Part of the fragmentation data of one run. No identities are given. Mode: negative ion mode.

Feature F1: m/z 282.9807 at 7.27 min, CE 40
92.9945 6
166.9919 5
194.9870 5
214.9923 6
216.9885 12
222.9802 5
242.9883 7
254.9856 19
262.9944 8
282.9782 100

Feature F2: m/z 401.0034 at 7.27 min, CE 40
112.9845 58
219.0704 47
228.9896 37
256.9825 41
264.9904 56
290.9863 55
314.9861 36
340.9858 100
360.9916 83
380.9958 95

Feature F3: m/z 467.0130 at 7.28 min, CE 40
78.9578 31
140.0112 10
196.0378 12
251.2023 14
269.2123 100
270.2146 23
295.2651 10
296.2676 39
297.2694 24
298.2733 36

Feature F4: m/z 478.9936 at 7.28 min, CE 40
78.9577 20
196.0359 16
206.8971 37
217.9362 100
227.1997 10
274.8861 25
281.2122 75
282.2152 13
458.9919 19
478.9932 38

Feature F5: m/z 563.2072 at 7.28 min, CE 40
78.9579 98
112.9845 46
115.9194 26
152.9958 21
178.8833 24
179.8916 26
193.9071 34
196.8945 31
519.2194 24
563.2058 100

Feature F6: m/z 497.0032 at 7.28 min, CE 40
78.9577 50
152.9954 44
161.9487 17
178.1945 16
220.1008 100
264.9867 17
269.2115 92
332.9963 19
396.9913 23
476.9879 26

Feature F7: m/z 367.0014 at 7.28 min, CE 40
169.9095 8
202.9912 10
220.2584 45
240.9896 16
278.9841 8
295.0104 9
299.1638 100
306.9807 11
326.9886 29
346.9911 17

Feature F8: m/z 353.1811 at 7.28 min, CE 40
78.9580 40
96.9587 63
148.9564 26
183.0118 23
216.9438 16
221.8594 25
266.9877 21
285.1259 15
332.9952 16
353.1797 100

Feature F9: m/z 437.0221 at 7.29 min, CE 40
78.9578 13
110.9838 7
167.0106 8
217.9730 17
251.2012 12
267.2321 7
268.2362 15
269.2119 100
396.9928 4
416.9856 5

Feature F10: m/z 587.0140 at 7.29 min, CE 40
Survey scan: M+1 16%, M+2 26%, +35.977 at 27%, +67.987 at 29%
73.0645 74
152.9959 100
222.8363 88
227.2005 85
254.0172 79
402.9835 89
481.5280 90

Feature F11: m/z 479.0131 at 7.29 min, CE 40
78.9578 28
206.8975 38
218.0901 100
227.2021 14
274.8860 27
281.2124 84
282.2146 15
352.9819 16
418.9773 18
438.9873 21

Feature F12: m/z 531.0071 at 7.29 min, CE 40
78.9578 11
110.9840 8
167.0105 12
295.2640 100
463.2828 68

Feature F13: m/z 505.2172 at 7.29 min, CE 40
164.9264 32
174.9549 20
267.2322 17
269.2110 100
340.9836 17
360.9874 19
437.2275 78
464.9882 25
484.9960 27
487.0264 19

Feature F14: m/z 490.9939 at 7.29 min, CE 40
255.2312 50
261.8561 28
402.9823 33
450.9868 59
470.9979 30
490.9913 100

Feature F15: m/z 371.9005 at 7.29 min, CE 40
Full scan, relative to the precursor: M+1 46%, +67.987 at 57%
115.0754 87
224.8470 45
224.8694 51
235.9258 100
237.7305 48
258.2496 42
266.9877 54

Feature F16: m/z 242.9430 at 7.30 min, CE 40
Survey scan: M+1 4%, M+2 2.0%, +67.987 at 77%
118.9650 20
146.9601 83
160.9755 4
174.9552 100

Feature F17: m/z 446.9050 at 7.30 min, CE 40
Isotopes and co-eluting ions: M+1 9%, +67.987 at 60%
118.9651 3
146.9599 47
174.9551 100
242.9433 37
290.9861 3
298.9922 3
310.9313 7
366.9866 3
406.9904 4
426.9841 3

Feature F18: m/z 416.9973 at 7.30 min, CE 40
80.9639 34
228.9870 41
240.9893 32
252.9888 35
290.9867 48
326.9817 35
336.9915 47
356.9870 43
376.9854 98
396.9941 100

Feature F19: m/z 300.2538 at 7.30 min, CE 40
78.9578 27
136.9308 12
164.9261 31
166.9918 7
187.9413 12
231.9319 12
240.9888 15
252.9887 12
280.9822 11
300.2542 100

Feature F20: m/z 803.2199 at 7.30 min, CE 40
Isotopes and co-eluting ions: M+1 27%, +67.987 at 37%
78.9577 23
112.9844 67
167.0104 18
194.9997 10
224.8633 15
224.8865 10
295.2636 100
324.3779 11
463.2853 30
531.2706 43

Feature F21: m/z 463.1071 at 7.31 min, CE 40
78.9578 11
110.9840 9
167.0104 11
295.2641 100

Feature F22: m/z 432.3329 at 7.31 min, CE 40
50.0422 15
107.0603 14
220.0163 100
276.9901 17
284.9743 75
312.9796 16
352.9838 15
392.9795 21
408.2042 16

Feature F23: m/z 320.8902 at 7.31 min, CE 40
92.9944 10
116.9273 100
184.9153 11
197.0019 10
206.8978 12
240.9893 16
252.9893 21
254.9862 17
260.9963 19
300.9908 23

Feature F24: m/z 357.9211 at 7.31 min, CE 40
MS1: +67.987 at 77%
78.9582 54
183.0113 100
221.9478 85

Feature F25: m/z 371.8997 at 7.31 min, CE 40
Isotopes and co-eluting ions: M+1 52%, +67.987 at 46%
53.9737 50
99.9251 62
115.0753 100
183.9420 54
235.9266 65
240.0008 51
241.2097 59
304.9173 65
350.0986 58

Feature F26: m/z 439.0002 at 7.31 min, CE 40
78.9575 20
219.2418 100
241.1791 25
269.2124 27
270.2156 73
271.2257 40
352.9810 16
378.9822 16
398.9934 33
438.9987 50

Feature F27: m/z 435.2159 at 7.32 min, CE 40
78.9577 7
110.9840 5
167.0106 6
267.1970 18
267.2322 100
268.2362 3

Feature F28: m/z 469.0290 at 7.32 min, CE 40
112.9844 100
228.9838 46
264.9889 68
314.9839 50
320.9962 50
380.9796 57
388.9897 84
408.9901 73
428.9879 81
448.9918 77

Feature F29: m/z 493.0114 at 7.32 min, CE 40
78.9578 25
140.0105 6
152.9948 7
196.0375 11
218.8824 20
227.2006 8
267.2329 7
295.2275 100
296.2306 16
344.9424 8

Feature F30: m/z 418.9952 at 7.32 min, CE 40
66.0229 11
125.8926 11
218.9856 17
219.0777 100
228.9892 11
234.9992 14
266.9868 13
338.9874 14
378.9863 49
398.9942 49

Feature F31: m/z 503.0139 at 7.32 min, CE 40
78.9579 9
110.9844 7
167.0103 6
218.2388 14
224.8684 8
267.1967 16
267.2324 100
435.2560 46
437.0254 5
462.9896 5

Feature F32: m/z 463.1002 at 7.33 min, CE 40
78.9578 10
110.9840 7
167.0105 10
295.2641 100

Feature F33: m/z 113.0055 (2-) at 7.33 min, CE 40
51.3355 4
68.9945 100
72.3409 4
82.4715 4
84.9894 23
97.9302 12
98.5678 4
99.5683 4
116.2344 4
220.7439 22

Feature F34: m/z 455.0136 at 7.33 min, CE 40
78.9578 58
97.1101 33
109.0674 33
112.9842 99
114.9881 38
156.0328 35
287.2218 100
290.9863 84
414.9824 72
434.9889 56

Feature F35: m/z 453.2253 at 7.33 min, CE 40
112.9844 100
180.9720 17
218.8298 8
248.9600 33
267.1958 9

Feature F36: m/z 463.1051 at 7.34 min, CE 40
78.9578 9
110.9840 7
167.0104 10
295.2640 100

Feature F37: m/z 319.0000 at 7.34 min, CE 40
92.9946 29
112.9841 88
114.9891 40
136.8934 24
166.9916 32
219.1853 51
219.2125 93
250.9942 27
278.9814 100
298.9937 55

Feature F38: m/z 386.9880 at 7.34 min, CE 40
102.0553 12
112.9847 31
114.9888 11
136.8939 17
161.1255 12
219.2221 100
243.0053 14
326.9864 27
346.9917 38
366.9868 48

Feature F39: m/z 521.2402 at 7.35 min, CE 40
78.9578 7
112.9844 100
167.0110 4
180.9723 16
218.1262 6
248.9601 38
295.2642 35
316.9478 13
463.2821 10
521.2432 14

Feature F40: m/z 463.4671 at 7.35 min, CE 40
78.9578 10
110.9841 8
167.0105 10
295.2643 100
296.2671 7

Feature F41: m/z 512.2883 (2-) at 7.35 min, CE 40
78.9578 21
152.9944 39
218.5993 8
218.6249 35
251.1381 5
267.2326 100
472.9913 6
512.2891 48
551.0616 6
757.3464 8

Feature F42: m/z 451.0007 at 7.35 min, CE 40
78.9581 26
110.9749 16
217.9978 100
253.2170 55
283.2285 70
283.2647 49
364.9819 10
390.9854 23
410.9908 14
430.9955 10

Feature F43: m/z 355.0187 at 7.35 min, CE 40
96.9588 20
183.0111 68
190.9926 20
210.9972 28
219.1644 100
231.0058 25
240.9894 18
294.9806 21
314.9872 57
334.9952 41

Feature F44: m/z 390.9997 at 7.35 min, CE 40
174.9548 45
219.1378 66
219.1732 41
236.9982 37
266.9872 100
302.9853 58
304.9833 42
330.9840 37
350.9896 97
370.9926 58

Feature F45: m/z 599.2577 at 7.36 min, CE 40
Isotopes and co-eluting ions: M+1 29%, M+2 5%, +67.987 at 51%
78.9577 12
110.9843 8
112.9843 6
167.0106 14
295.2638 100
296.2671 3
463.2826 59
531.2700 24

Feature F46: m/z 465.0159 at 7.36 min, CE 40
78.9578 14
110.9841 11
167.0104 11
267.2332 3
295.2638 29
296.2672 100
297.2700 17

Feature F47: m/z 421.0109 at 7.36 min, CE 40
78.9578 19
110.9841 4
148.9555 9
152.9949 21
253.2172 100
284.9313 5

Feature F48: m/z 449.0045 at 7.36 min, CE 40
78.9580 25
152.9947 28
206.7540 14
240.9898 17
281.2128 45
281.2487 100
300.9887 20
388.9911 25
408.9934 32
428.9883 28

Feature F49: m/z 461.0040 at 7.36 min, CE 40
130.9447 50
352.9840 58
400.9896 61
420.9919 100
440.9845 82

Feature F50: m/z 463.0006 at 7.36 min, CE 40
78.9578 9
110.9841 7
167.0106 10
295.2642 100

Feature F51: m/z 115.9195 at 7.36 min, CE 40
99.9246 35
100.9245 1
115.9198 100

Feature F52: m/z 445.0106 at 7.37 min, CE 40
76.9042 46
104.9528 100
145.8119 46
240.9311 70
272.0990 54
299.9762 44
364.9812 60
384.9895 87
404.9891 68
424.9901 61

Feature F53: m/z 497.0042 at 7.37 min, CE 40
78.9579 35
220.7746 100
269.2127 33
293.1745 26
300.9886 23
436.9250 26
436.9891 24
456.9894 35
476.9943 24
496.9972 83

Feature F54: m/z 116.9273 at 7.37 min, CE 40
99.9246 19
100.9248 3
116.9277 100

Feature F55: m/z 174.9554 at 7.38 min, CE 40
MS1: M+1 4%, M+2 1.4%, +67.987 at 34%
118.9650 35
146.9603 100
160.9757 5
174.9552 14

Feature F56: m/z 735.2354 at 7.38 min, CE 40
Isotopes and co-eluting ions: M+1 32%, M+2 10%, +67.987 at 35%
78.9580 10
110.9841 12
112.9842 52
167.0104 26
180.9718 10
290.2572 7
295.2643 100
463.2841 44
531.2735 41
600.7522 7

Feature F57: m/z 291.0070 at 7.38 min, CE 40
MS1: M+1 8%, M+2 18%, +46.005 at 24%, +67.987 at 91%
112.9842 85
116.9947 64
166.9916 81
186.9975 100
202.9920 59
204.9886 57
230.9871 37
240.9889 36
250.9938 43
270.9777 59

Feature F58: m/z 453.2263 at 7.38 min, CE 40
112.9844 100
180.9720 18
248.9600 33
267.1958 6
316.9473 3

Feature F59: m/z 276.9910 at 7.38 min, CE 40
121.0283 4
127.1114 5
134.0360 8
192.9884 9
205.1590 100
206.1628 3
216.9903 4
228.9884 5
233.1540 50
256.9850 7

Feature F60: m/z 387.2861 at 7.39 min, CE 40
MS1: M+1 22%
102.0549 100
112.9842 37
114.9888 17
136.8937 21
220.8407 56
222.9986 15
240.9882 20
326.9857 20
346.9913 16
366.9889 34

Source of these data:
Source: Edwardsiella tarda
Mass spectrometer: Agilent 6470A
Sample: medium: M9 minimal medium; material: Bacterial cells; strain: ATCC 15947; treatment: control (no arginine); time: 5 h; chromatography: Normal phase; Agilent ZORBAX Eclipse Plus C18 (100 x 2.1 mm, 3.5 µm)
Project: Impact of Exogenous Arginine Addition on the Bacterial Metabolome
